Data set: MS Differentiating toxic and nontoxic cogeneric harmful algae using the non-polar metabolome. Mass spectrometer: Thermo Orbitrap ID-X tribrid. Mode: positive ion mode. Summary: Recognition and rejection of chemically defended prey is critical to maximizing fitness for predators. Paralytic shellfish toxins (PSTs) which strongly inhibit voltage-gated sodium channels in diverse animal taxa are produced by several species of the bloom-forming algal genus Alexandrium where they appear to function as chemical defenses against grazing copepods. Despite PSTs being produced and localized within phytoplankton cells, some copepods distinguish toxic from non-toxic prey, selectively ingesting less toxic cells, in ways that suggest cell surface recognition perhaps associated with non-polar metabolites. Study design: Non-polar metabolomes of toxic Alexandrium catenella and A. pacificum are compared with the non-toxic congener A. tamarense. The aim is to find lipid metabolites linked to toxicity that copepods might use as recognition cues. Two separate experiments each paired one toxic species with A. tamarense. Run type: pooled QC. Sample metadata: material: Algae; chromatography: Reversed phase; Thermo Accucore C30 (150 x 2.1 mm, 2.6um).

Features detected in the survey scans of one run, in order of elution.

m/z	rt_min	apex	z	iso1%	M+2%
618.476	3.95	2.9e6	1	35	-
768.562	3.95	1.8e6	1	47	-
705.520	3.95	9.8e5	-	-	-
712.572	3.95	6.9e5	1	56	-
807.573	3.95	6.8e5	-	-	-
1651.111	3.95	6.7e5	1	83	54
839.528	3.96	3.0e6	1	45	21
862.604	3.96	9.9e5	1	50	18
816.635	3.96	7.0e5	1	58	-
987.602	3.96	6.9e5	1	58	25
924.692	3.96	6.1e5	1	69	-
383.331	3.96	5.8e5	1	31	-
471.404	3.97	2.1e6	1	27	-
488.431	3.97	1.6e6	1	31	-
752.567	3.98	3.1e6	1	61	13
516.462	3.98	2.5e6	1	32	-
644.492	3.98	1.0e6	1	45	-
806.570	3.98	9.3e5	-	-	-
558.509	3.98	5.9e5	1	42	-
832.585	3.99	1.1e6	1	58	-
895.844	3.99	8.1e5	1	59	-
728.604	3.99	5.8e5	1	53	-
470.504	4.00	3.8e6	1	27	6
469.484	4.00	1.8e6	1	33	-
498.536	4.00	1.6e6	1	36	-
799.534	4.00	8.0e5	1	49	-
794.578	4.01	2.9e6	1	41	12
936.991	4.01	2.1e6	1	45	15
522.597	4.01	8.2e5	1	40	-
1061.922	4.01	7.8e5	1	74	31
882.615	4.01	6.8e5	1	54	24
447.428	4.02	2.1e6	1	33	6
860.588	4.02	1.8e6	1	52	14
815.724	4.02	1.2e6	1	54	22
941.527	4.02	8.9e5	1	86	29
786.588	4.02	8.6e5	1	66	-
871.868	4.02	6.3e5	1	74	30
659.465	4.03	2.4e6	1	50	13
682.541	4.03	1.6e6	1	44	17
1007.873	4.03	1.3e6	1	69	21
561.451	4.03	1.0e6	1	42	-
985.891	4.03	7.6e5	1	76	24
632.493	4.03	7.5e5	1	29	-
583.433	4.04	4.1e6	1	31	10
744.562	4.04	2.3e6	1	50	-
536.165	4.04	1.8e6	1	33	30
1143.877	4.04	9.0e5	1	68	26
633.507	4.04	8.6e5	1	46	-
843.654	4.04	6.7e5	1	25	-
845.586	4.04	6.0e5	1	49	-
543.441	4.04	5.6e5	1	39	-
660.520	4.04	5.4e5	-	-	-
575.504	4.04	5.4e5	1	35	-
633.449	4.04	1.7e6	1	46	-
656.583	4.04	9.5e5	-	-	-
749.518	4.04	9.5e5	1	44	-
822.586	4.04	8.2e5	-	-	-
754.583	4.04	7.6e5	1	57	-
590.478	4.04	5.4e5	-	-	-
908.631	4.05	4.4e6	1	52	16
1026.320	4.05	2.8e6	1	91	62
675.534	4.05	1.8e6	1	43	8
760.557	4.05	1.0e6	1	47	18
606.509	4.05	9.3e5	1	34	-
656.525	4.05	8.8e5	1	47	-
913.586	4.05	8.6e5	1	45	-
658.508	4.06	1.4e6	1	35	-
808.651	4.06	7.4e5	1	59	-
1025.300	4.06	7.3e5	1	68	53
852.635	4.07	8.9e5	1	56	31
840.586	4.08	5.7e5	1	75	-
752.604	4.09	2.3e6	1	37	12
817.511	4.09	1.7e6	1	48	16
604.494	4.09	1.3e6	1	36	9
1194.818	4.09	1.0e6	1	75	37
655.570	4.09	9.9e5	-	-	-
648.520	4.09	7.1e5	-	-	-
772.572	4.10	7.0e5	1	64	-
640.494	4.10	6.3e5	1	32	-
654.567	4.12	2.4e6	-	-	-
626.536	4.12	2.2e6	1	44	9
760.609	4.12	1.7e6	1	45	11
674.536	4.12	1.7e6	1	37	-
609.509	4.12	1.2e6	1	43	-
669.488	4.12	6.1e5	1	46	-
385.274	4.12	5.9e5	1	30	-
731.536	4.13	1.8e6	1	43	-
588.499	4.13	1.4e6	1	49	-
696.614	4.13	9.5e5	1	41	-
1499.046	4.13	9.1e5	1	117	61
451.462	4.13	8.7e5	1	34	-
631.491	4.13	8.5e5	-	-	-
701.550	4.13	7.1e5	1	56	-
752.544	4.13	6.2e5	1	55	-
687.498	4.14	2.0e6	1	55	-
1395.971	4.14	1.2e6	1	96	63
359.258	4.14	7.7e5	1	25	-
794.578	4.15	2.3e6	-	-	-
708.556	4.15	1.3e6	1	63	20
725.454	4.15	7.3e5	1	46	14
570.488	4.15	6.2e5	1	57	-
838.571	4.16	4.1e6	1	51	14
780.562	4.16	1.9e6	1	47	20
658.541	4.16	1.3e6	1	39	-
712.583	4.16	6.7e5	-	-	-
949.569	4.16	9.4e5	1	61	15
652.551	4.16	6.2e5	1	33	-
799.533	4.16	6.0e5	-	-	-
667.526	4.16	5.3e5	1	27	-
814.619	4.17	4.5e6	1	52	15
800.529	4.17	1.2e6	1	47	9
778.547	4.17	9.9e5	1	48	-
764.625	4.18	8.1e5	-	-	-
930.645	4.19	1.7e6	1	70	20
790.538	4.19	1.2e6	1	57	14
689.508	4.19	1.0e6	-	-	-
1014.739	4.19	9.1e5	1	72	25
425.447	4.20	3.2e6	1	31	5
1000.723	4.20	1.6e6	1	72	21
958.677	4.20	1.4e6	1	72	20
512.551	4.20	1.3e6	1	43	-
602.478	4.20	1.0e6	-	-	-
826.619	4.21	2.1e6	1	56	17
628.494	4.21	1.4e6	1	49	-
526.567	4.21	7.5e5	1	44	-
788.565	4.22	6.1e5	1	50	-
766.583	4.23	3.0e6	1	51	13
764.544	4.23	1.5e6	1	43	10
635.465	4.24	1.8e6	1	47	7
862.251	4.24	1.3e6	1	60	41
576.499	4.25	9.9e5	1	37	-
632.516	4.25	9.1e5	-	-	-
613.483	4.25	5.9e5	-	-	-
1297.955	4.25	5.4e5	1	83	45
636.520	4.26	5.6e5	1	49	-
802.619	4.27	1.7e6	1	69	21
714.588	4.27	1.4e6	1	44	10
1271.940	4.27	1.1e6	1	76	44
518.478	4.27	7.6e5	1	29	-
587.467	4.27	7.0e5	-	-	-
1347.971	4.27	2.8e6	1	94	47
609.449	4.27	2.3e6	1	46	11
632.525	4.27	1.4e6	-	-	-
645.488	4.27	1.2e6	1	61	-
1094.844	4.27	8.6e5	1	77	43
638.608	4.27	5.5e5	1	55	-
775.533	4.28	4.5e6	1	50	12
663.499	4.28	3.6e6	1	44	11
335.258	4.28	1.7e6	1	23	-
784.630	4.28	1.5e6	1	38	18
701.454	4.28	1.4e6	1	49	-
798.609	4.28	7.8e5	1	46	-
625.552	4.28	6.1e5	-	-	-
753.468	4.28	6.0e5	1	45	-
707.536	4.29	1.8e6	1	54	-
970.683	4.30	2.1e6	1	61	24
690.507	4.30	1.6e6	1	42	-
827.599	4.30	7.7e5	1	40	-
768.635	4.31	1.6e6	1	52	16
810.573	4.32	1.1e6	1	53	18
651.567	4.32	9.7e5	1	48	18
774.253	4.32	9.4e5	1	47	44
1260.767	4.32	5.4e5	1	63	-
602.514	4.33	9.4e5	1	38	9
694.505	4.33	7.3e5	-	-	-
668.619	4.34	9.2e5	1	49	-
716.523	4.34	5.6e5	1	63	-
675.571	4.36	7.8e5	1	41	-
492.405	4.36	7.1e5	1	29	-
689.586	4.36	6.4e5	1	22	-
633.524	4.36	6.0e5	1	30	-
828.635	4.37	1.7e6	1	56	16
478.389	4.37	1.4e6	1	29	-
588.466	4.37	9.4e5	-	-	-
534.452	4.37	5.6e5	-	-	-
718.541	4.37	5.5e5	1	61	-
562.483	4.38	7.7e5	1	38	-
800.619	4.39	8.7e5	-	-	-
677.583	4.39	8.2e5	1	48	-
385.274	4.39	3.3e6	1	20	-
757.552	4.39	3.1e6	1	51	-
1448.003	4.39	2.7e6	1	107	59
706.541	4.39	2.1e6	1	44	-
814.635	4.39	1.1e6	1	65	-
695.504	4.39	1.1e6	1	51	21
935.553	4.39	9.9e5	1	92	30
786.603	4.39	7.1e5	-	-	-
713.514	4.40	3.7e6	1	47	14
894.682	4.40	2.7e6	1	79	17
751.470	4.40	1.7e6	1	56	16
715.566	4.40	1.4e6	1	40	18
698.539	4.40	9.2e5	1	37	-
1443.047	4.40	6.5e5	1	124	49
803.483	4.40	5.4e5	-	-	-
371.316	4.41	1.4e6	-	-	-
173.449	4.41	7.2e5	-	-	-
801.622	4.41	7.0e5	-	-	-
392.288	4.41	6.4e5	-	-	-
932.661	4.42	3.4e6	1	62	24
1297.955	4.42	1.8e6	1	95	38
1002.739	4.42	1.7e6	1	54	18
592.650	4.42	1.4e6	1	44	-
965.600	4.42	7.8e5	1	62	-
1303.021	4.42	6.7e5	1	123	48
545.456	4.43	1.8e6	1	41	-
608.525	4.43	1.5e6	1	38	-
1325.003	4.43	1.2e6	1	95	53
614.481	4.43	1.2e6	1	38	-
1016.755	4.43	1.1e6	1	48	27
677.619	4.43	8.9e5	1	59	-
635.572	4.43	7.7e5	1	53	-
674.536	4.43	6.3e5	-	-	-
691.635	4.43	5.3e5	-	-	-
761.677	4.44	2.6e6	1	43	14
563.467	4.44	2.3e6	1	37	8
391.284	4.44	2.2e6	-	-	-
605.525	4.44	1.1e6	1	37	-
960.692	4.44	9.5e5	1	71	-
569.435	4.45	1.7e6	1	43	-
908.239	4.45	1.5e6	1	74	52
1147.909	4.46	2.5e6	1	73	31
1174.956	4.46	1.2e6	1	63	33
1180.021	4.46	1.1e6	1	84	51
1072.699	4.46	5.4e5	1	58	-
369.352	4.47	1.0e6	-	-	-
577.519	4.47	8.6e5	1	47	-
733.645	4.47	8.5e5	1	48	-
825.549	4.48	3.7e6	1	57	14
775.549	4.48	2.0e6	1	41	12
771.573	4.48	1.6e6	-	-	-
1098.715	4.48	1.0e6	1	58	-
289.216	4.48	8.8e5	1	26	-
603.535	4.49	2.5e6	1	33	9
797.530	4.49	2.1e6	1	44	13
749.533	4.49	5.9e5	1	60	-
912.635	4.49	5.9e5	1	52	-
593.525	4.49	5.4e5	1	42	-
661.480	4.50	2.3e6	1	56	13
846.609	4.50	2.1e6	1	54	15
606.509	4.50	1.5e6	1	34	-
681.528	4.50	1.1e6	-	-	-
851.564	4.50	9.7e5	1	55	-
611.465	4.50	6.8e5	1	43	-
801.607	4.50	2.1e6	1	33	-
694.541	4.50	6.5e5	-	-	-
668.525	4.51	1.3e6	1	47	-
1224.972	4.51	8.9e5	1	86	34
592.494	4.51	7.6e5	1	54	-
772.574	4.51	7.6e5	1	63	-
872.603	4.51	6.0e5	1	74	-
651.439	4.52	2.2e6	1	51	-
640.530	4.52	7.9e5	-	-	-
926.266	4.52	6.0e5	1	72	60
313.274	4.52	6.0e5	-	-	-
850.617	4.53	3.1e6	1	53	16
1221.924	4.53	2.7e6	1	82	38
1463.093	4.53	6.2e5	-	-	-
657.520	4.53	5.7e5	-	-	-
682.541	4.54	4.3e6	1	45	14
720.562	4.54	4.1e6	1	47	8
595.472	4.54	3.9e6	1	44	7
631.540	4.54	1.2e6	1	61	-
569.456	4.54	1.1e6	1	35	-
725.518	4.54	9.2e5	1	46	-
173.448	4.54	8.9e5	-	-	-
587.467	4.54	8.1e5	1	28	-
1363.061	4.54	7.4e5	1	79	-
311.237	4.55	1.0e6	-	-	-
568.494	4.55	1.0e6	1	29	-
385.274	4.55	8.8e5	-	-	-
750.586	4.56	1.7e6	1	69	-
848.588	4.56	9.8e5	1	38	-
703.452	4.56	6.4e5	1	47	-
1060.802	4.57	6.0e5	-	-	-
1464.095	4.57	5.8e5	-	-	-
1100.339	4.58	2.5e6	1	91	80
424.451	4.59	3.8e6	1	36	-
1099.318	4.59	5.5e5	1	102	91
756.598	4.60	1.1e6	1	48	19
736.609	4.61	2.6e6	1	46	11
774.609	4.61	1.1e6	1	60	-
717.651	4.61	6.9e5	1	69	-
1129.685	4.63	3.8e6	1	69	27
754.619	4.63	3.2e6	1	46	14
684.556	4.63	1.1e6	1	42	-
780.635	4.63	1.1e6	1	35	-
756.556	4.64	2.8e6	1	51	16
661.480	4.64	1.7e6	1	42	11
784.588	4.64	6.8e5	1	72	-
806.614	4.65	1.1e6	1	51	16
797.589	4.65	7.5e5	1	52	19
761.512	4.65	6.1e5	1	55	-
416.373	4.66	5.4e5	1	30	-
760.588	4.67	4.6e6	1	50	14
632.525	4.67	3.8e6	1	38	9
436.342	4.67	1.4e6	-	-	-
737.512	4.68	4.1e6	1	49	13
1028.755	4.68	9.8e5	1	62	-
637.480	4.68	8.2e5	1	47	10
986.708	4.68	6.8e5	-	-	-
1004.755	4.68	6.3e5	1	63	27
934.677	4.68	6.0e5	1	58	-
958.734	4.68	5.8e5	1	69	-
450.467	4.69	1.2e6	1	30	-
550.629	4.70	3.7e6	1	39	7
649.588	4.71	1.4e6	1	42	8
691.635	4.71	1.1e6	1	45	10
958.677	4.71	9.6e5	1	57	19
707.703	4.71	9.3e5	1	46	14
626.512	4.72	4.5e6	1	41	7
1138.956	4.72	1.2e6	1	64	-
749.677	4.72	1.0e6	1	47	15
705.651	4.72	5.4e5	1	56	-
535.433	4.73	4.2e6	1	39	6
1047.877	4.73	3.4e6	1	75	24
949.605	4.73	9.6e5	1	72	17
530.478	4.73	8.7e5	1	39	-
495.441	4.73	6.3e5	1	30	-
1042.771	4.73	5.7e5	1	73	27
413.266	4.73	5.5e5	1	35	-
542.589	4.73	6.1e5	-	-	-
775.692	4.74	1.6e6	1	51	19
780.575	4.74	1.3e6	1	56	-
843.755	4.74	1.1e6	-	-	-
987.904	4.74	7.8e5	1	81	23
602.481	4.74	5.4e5	1	41	-
1123.909	4.76	6.6e5	1	70	26
498.536	4.77	3.5e6	1	30	5
475.460	4.77	1.5e6	1	33	-
936.270	4.77	1.2e6	1	85	55
497.515	4.77	1.1e6	1	32	-
844.758	4.77	6.3e5	-	-	-
511.531	4.77	5.7e5	1	27	-
880.666	4.78	3.4e6	1	54	18
772.594	4.78	2.4e6	1	39	9
688.551	4.78	1.5e6	1	45	12
1117.984	4.78	1.3e6	1	74	35
526.567	4.78	1.2e6	1	37	-
993.053	4.78	1.2e6	1	76	26
1063.935	4.78	1.1e6	1	58	22
337.274	4.78	5.4e5	1	23	-
716.583	4.78	5.4e5	1	55	-
710.572	4.79	3.8e6	1	52	12
589.483	4.79	1.4e6	1	32	-
634.541	4.79	1.1e6	1	48	-
1041.953	4.79	9.5e5	1	84	29
665.514	4.79	8.2e5	1	55	12
777.549	4.79	5.6e5	1	51	-
703.470	4.79	5.5e5	-	-	-
806.591	4.80	3.4e6	1	49	13
1199.940	4.80	1.3e6	1	75	31
1275.971	4.80	1.0e6	1	79	50
935.250	4.80	6.3e5	1	64	40
571.472	4.80	6.3e5	1	44	-
1203.029	4.81	8.3e5	1	67	-
786.601	4.81	7.3e5	1	61	-
566.598	4.82	1.3e6	1	34	-
479.494	4.83	4.3e6	1	31	6
1344.987	4.83	1.4e6	1	86	42
580.614	4.83	1.1e6	1	37	-
1268.956	4.83	1.0e6	1	104	41
1583.144	4.83	7.9e5	1	153	66
1225.956	4.83	7.4e5	1	71	-
637.480	4.84	2.8e6	1	47	-
747.662	4.84	2.3e6	1	48	-
1273.911	4.84	9.1e5	1	93	44
1349.943	4.84	5.7e5	1	81	58
1141.940	4.84	1.7e6	1	78	35
792.606	4.84	7.7e5	1	62	-
173.448	4.84	7.6e5	-	-	-
707.492	4.85	2.7e6	-	-	-
1398.989	4.85	1.5e6	1	93	41
1347.882	4.85	1.4e6	1	89	41
721.507	4.85	8.3e5	1	46	28
705.468	4.85	5.6e5	-	-	-
1294.971	4.86	2.0e6	1	110	59
1299.927	4.86	2.0e6	1	87	37
615.498	4.86	8.5e5	1	52	-
694.496	4.86	6.1e5	1	71	-
685.436	4.87	4.3e6	1	46	11
722.527	4.87	1.2e6	1	56	-
173.449	4.87	5.4e5	-	-	-
808.630	4.88	2.3e6	1	50	17
660.556	4.89	7.4e5	1	49	-
758.572	4.91	3.7e6	1	62	17
732.556	4.92	1.2e6	1	57	15
763.528	4.92	8.7e5	-	-	-
565.423	4.93	7.5e5	1	45	-
848.272	4.93	5.4e5	1	53	53
1030.771	4.94	7.3e5	1	83	32
588.499	4.95	2.3e6	-	-	-
560.467	4.95	1.3e6	1	42	-
964.666	4.95	7.9e5	1	70	-
1054.771	4.96	9.9e5	1	71	29
984.692	4.96	8.9e5	1	58	23
644.525	4.96	8.2e5	-	-	-
1068.786	4.96	7.5e5	1	72	25
870.682	4.96	4.1e6	1	55	17
1012.724	4.96	6.9e5	1	68	26
1151.940	4.96	6.3e5	1	86	32
